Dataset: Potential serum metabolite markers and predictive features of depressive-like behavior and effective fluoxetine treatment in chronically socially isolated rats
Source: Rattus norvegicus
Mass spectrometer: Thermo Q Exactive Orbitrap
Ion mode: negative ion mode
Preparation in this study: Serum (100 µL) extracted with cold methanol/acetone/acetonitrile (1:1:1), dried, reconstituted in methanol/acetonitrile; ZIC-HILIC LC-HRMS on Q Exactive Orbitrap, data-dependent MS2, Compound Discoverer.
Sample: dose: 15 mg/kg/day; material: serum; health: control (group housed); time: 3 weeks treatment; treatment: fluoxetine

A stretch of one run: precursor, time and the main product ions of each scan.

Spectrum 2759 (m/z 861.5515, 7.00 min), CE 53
78.9593   999
96.9705   86
152.9971   42
241.0129   42
279.2333   77
281.2484   63
283.2639   141
283.7712   34
595.1631   31
861.5511   449

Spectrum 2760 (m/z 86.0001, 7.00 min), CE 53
51.0521   274
61.2285   284
66.7552   317
86.0004   999

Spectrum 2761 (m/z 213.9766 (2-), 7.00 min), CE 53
51.7906   61
58.8206   73
67.0683   60
67.9888   71
78.8239   62
79.9577   999
91.9755   111
100.2004   70
112.2674   73
112.4198   71
143.6810   78
170.4952   66
173.9984   287
268.0379   285
269.0411   81
281.5702   82
304.5164   74
366.8317   75

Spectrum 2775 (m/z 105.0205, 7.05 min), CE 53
59.0137   215
72.9932   443
75.0088   340
96.8839   76
105.0207   999

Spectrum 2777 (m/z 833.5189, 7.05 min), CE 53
78.9594   999
91.9715   42
91.9774   65
96.9705   78
152.9966   50
241.0113   52
255.2337   171
279.2328   97
833.5196   283

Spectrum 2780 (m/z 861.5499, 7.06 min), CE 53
65.9054   33
78.9593   999
91.9733   147
91.9788   64
96.9708   103
279.2339   74
280.2362   71
283.2645   83
284.2683   61
316.3065   39
361.0122   40
652.9637   41
672.7004   51
729.8014   36

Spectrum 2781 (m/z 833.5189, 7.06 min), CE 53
78.9594   999
80.9983   43
91.9739   171
96.9705   78
207.0873   45
241.0132   54
255.2333   152
256.2365   70
279.2323   55
382.2924   45
472.5312   41
520.3062   50

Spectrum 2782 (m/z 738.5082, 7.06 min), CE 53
52.9271   189
54.0690   202
78.9594   999
85.9565   243
91.9773   572
142.1185   258
471.3806   249
506.2185   280
738.5115   620

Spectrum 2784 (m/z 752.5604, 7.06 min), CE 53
78.9596   801
91.9732   999
95.9085   244
124.9271   277
333.1805   278
449.0389   308
624.0917   382
752.5653   841

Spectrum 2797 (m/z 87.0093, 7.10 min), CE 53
79.3570   294
87.0095   999

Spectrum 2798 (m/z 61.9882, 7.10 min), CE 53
61.9883   999

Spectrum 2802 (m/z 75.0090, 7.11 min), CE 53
57.0686   243
59.9783   203
61.1454   229
67.1188   249
75.0090   999

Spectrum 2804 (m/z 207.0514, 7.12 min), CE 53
57.8044   542
59.4575   461
65.4090   504
87.0093   999
99.5226   508

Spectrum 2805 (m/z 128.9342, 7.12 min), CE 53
78.5254   336
87.0965   344
91.9727   999
112.1740   338

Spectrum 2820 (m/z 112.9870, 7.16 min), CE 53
59.9734   124
68.9958   999
86.8540   129

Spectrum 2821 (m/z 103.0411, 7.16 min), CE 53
57.0345   530
59.0137   595
73.0296   403
103.0411   999

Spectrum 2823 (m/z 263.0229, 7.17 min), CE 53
79.9579   96
93.0353   235
120.1105   82
121.0311   999
148.0862   74
150.0336   621
165.0573   169
263.0237   171

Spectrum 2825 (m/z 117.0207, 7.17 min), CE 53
50.9674   265
62.0513   282
73.0296   710
77.1100   270
99.9268   999

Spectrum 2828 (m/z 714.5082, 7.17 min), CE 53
54.7319   361
61.2966   376
61.4342   310
67.7592   312
78.9593   397
86.2615   406
88.1764   352
91.9713   716
91.9766   999
180.3357   467

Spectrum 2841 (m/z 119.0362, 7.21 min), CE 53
72.9933   503
75.0090   318
83.0362   155
119.0362   999

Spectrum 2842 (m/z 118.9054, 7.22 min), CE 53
52.8837   253
58.7870   265
62.8253   235
68.2432   252
72.9932   999
75.0089   378
75.8015   294
90.7337   320
100.6401   330
106.4969   301
107.5183   279

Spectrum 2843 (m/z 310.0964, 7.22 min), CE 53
51.9696   327
59.0138   568
68.8894   334
71.0490   342
110.0626   521
165.9755   370
177.9276   405
190.0550   999
200.0957   392

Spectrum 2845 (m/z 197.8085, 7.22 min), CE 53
91.9753   285
119.8862   232
160.8439   526
162.8401   999
197.8086   863

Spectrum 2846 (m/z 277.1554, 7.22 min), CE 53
68.0880   261
179.8451   282
224.1823   297
233.1819   332
277.1552   999

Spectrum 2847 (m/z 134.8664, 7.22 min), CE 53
66.7415   137
89.6438   181
91.9757   201
130.0234   167
134.8666   999

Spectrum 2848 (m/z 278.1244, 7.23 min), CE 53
56.9103   762
158.0836   958
194.0276   904
215.8139   988
225.7914   894
267.9301   999

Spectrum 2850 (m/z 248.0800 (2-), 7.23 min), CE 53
56.8568   169
69.2330   169
79.9577   999
91.9745   283
94.1172   203
184.0025   340
254.0459   239
263.9755   197

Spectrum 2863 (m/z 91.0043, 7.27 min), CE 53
54.5207   879
72.6395   881
82.1674   974
84.2743   999

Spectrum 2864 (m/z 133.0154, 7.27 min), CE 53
71.0139   671
72.9933   230
89.0249   91
115.0052   999
133.0157   481

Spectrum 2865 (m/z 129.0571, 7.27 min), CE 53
57.5251   584
63.7988   557
64.1102   522
70.7952   432
91.9740   999
117.1051   575

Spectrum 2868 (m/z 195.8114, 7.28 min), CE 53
80.9194   167
160.8431   999
167.7912   156
195.8123   211

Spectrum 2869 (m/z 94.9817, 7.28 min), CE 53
56.7809   38
58.4887   50
65.9252   45
77.5506   42
79.9577   999
94.9817   854

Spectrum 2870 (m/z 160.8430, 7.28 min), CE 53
52.7036   167
60.6281   201
71.4363   190
91.9759   999
111.3991   263
158.2953   259
160.8436   787

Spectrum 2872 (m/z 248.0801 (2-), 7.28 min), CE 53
60.4417   71
78.4843   87
79.9577   999
91.9749   91
124.5871   71
138.4827   80
148.3289   77
153.6078   78
159.8670   79
184.0028   779
184.5046   151
223.0789   105
248.0793   279
287.0396   170

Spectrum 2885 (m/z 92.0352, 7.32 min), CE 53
57.9936   108
92.0351   999

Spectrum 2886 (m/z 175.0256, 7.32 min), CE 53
56.9034   201
71.0144   227
87.0093   999
118.0908   265

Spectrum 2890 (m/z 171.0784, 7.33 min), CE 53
53.5453   241
53.7597   283
56.5410   240
58.0296   999
63.2583   263
74.8153   285
79.7035   279
81.4185   263
95.3396   309
96.8026   316
127.0890   338
144.1408   371

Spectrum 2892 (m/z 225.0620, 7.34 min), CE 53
64.7451   711
76.3691   771
91.9721   999
91.9768   884
97.7705   768
148.0399   848
154.6350   864
163.2281   819

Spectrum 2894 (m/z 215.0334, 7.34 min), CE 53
72.0118   700
91.9705   790
91.9761   999
99.0254   645
123.9525   666
126.0599   675

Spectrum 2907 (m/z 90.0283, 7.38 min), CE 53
70.9373   42
74.0974   41
79.9395   43
90.0285   999

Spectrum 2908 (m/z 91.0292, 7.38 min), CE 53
51.0099   194
52.0372   230
60.0787   225
91.0295   999

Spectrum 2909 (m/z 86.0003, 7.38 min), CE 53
58.9923   162
78.9097   193
86.0003   999

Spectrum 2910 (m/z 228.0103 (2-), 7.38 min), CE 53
50.4292   270
51.5678   270
51.8307   295
59.6250   415
61.5036   344
69.4218   299
79.9577   999
80.8530   326
91.9768   362
100.0673   346
179.6162   331
232.6805   343
343.1244   349

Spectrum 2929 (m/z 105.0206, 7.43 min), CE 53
53.0537   43
59.0137   123
72.9932   337
75.0089   275
105.0203   999

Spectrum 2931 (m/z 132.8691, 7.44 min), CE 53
71.0140   619
72.9934   242
83.0603   115
115.0053   661
132.8691   999

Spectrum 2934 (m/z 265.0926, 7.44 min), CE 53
85.0298   654
97.1337   497
111.8589   412
265.0915   999

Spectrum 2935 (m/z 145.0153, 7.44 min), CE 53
55.6514   827
67.6055   879
77.7713   783
88.7170   859
90.4019   870
93.3629   999
96.0379   860
102.4327   943
123.3456   956

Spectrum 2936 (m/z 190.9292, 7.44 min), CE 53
54.6279   798
57.5736   622
82.7623   720
102.9501   999
105.3953   774
115.9642   679
120.7437   745
185.0644   834

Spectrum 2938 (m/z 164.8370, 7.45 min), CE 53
84.2288   618
85.4135   617
112.0403   837
132.1834   641
159.6892   781
160.0090   664
164.8369   999

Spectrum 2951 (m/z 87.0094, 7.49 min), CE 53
51.9202   212
57.5135   256
68.7508   201
74.6738   200
87.0094   999

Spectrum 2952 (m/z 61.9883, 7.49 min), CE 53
61.9883   999

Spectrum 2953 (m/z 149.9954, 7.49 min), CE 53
60.9432   419
67.0944   475
72.0131   453
91.9716   999
91.9776   958
105.0125   428
106.0058   639
136.0783   474
149.9957   916

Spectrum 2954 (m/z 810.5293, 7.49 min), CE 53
78.9594   999
91.9754   136
132.8561   31
152.9967   136
212.8141   35
283.2644   197
350.8405   33
458.7797   34
591.1362   31
810.5280   225

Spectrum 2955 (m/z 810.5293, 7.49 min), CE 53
78.9594   999
85.9254   54
152.9971   191
172.9645   62
272.0596   59
283.2640   257
284.2672   133
447.9829   61

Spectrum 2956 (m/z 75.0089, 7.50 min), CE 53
75.0089   999

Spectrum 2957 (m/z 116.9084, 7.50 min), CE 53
73.0297   990
91.9732   803
91.9783   592
99.9267   999

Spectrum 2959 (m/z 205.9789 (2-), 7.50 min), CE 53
51.0313   38
63.1167   47
78.9192   84
79.9578   999
80.9174   116
91.0193   67
91.9720   72
91.9768   90
94.7881   53
112.4348   54
122.9337   57
145.1945   53
166.0012   157
166.5018   63
195.0458   163
223.0395   112
224.0449   55
252.0425   164
253.0471   120

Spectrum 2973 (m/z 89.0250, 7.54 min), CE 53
71.0139   30
87.0094   20
89.0252   999

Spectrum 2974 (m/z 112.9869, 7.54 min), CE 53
54.9454   87
56.0510   81
58.9412   85
68.9958   999
83.0127   93

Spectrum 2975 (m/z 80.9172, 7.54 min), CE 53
80.9172   999
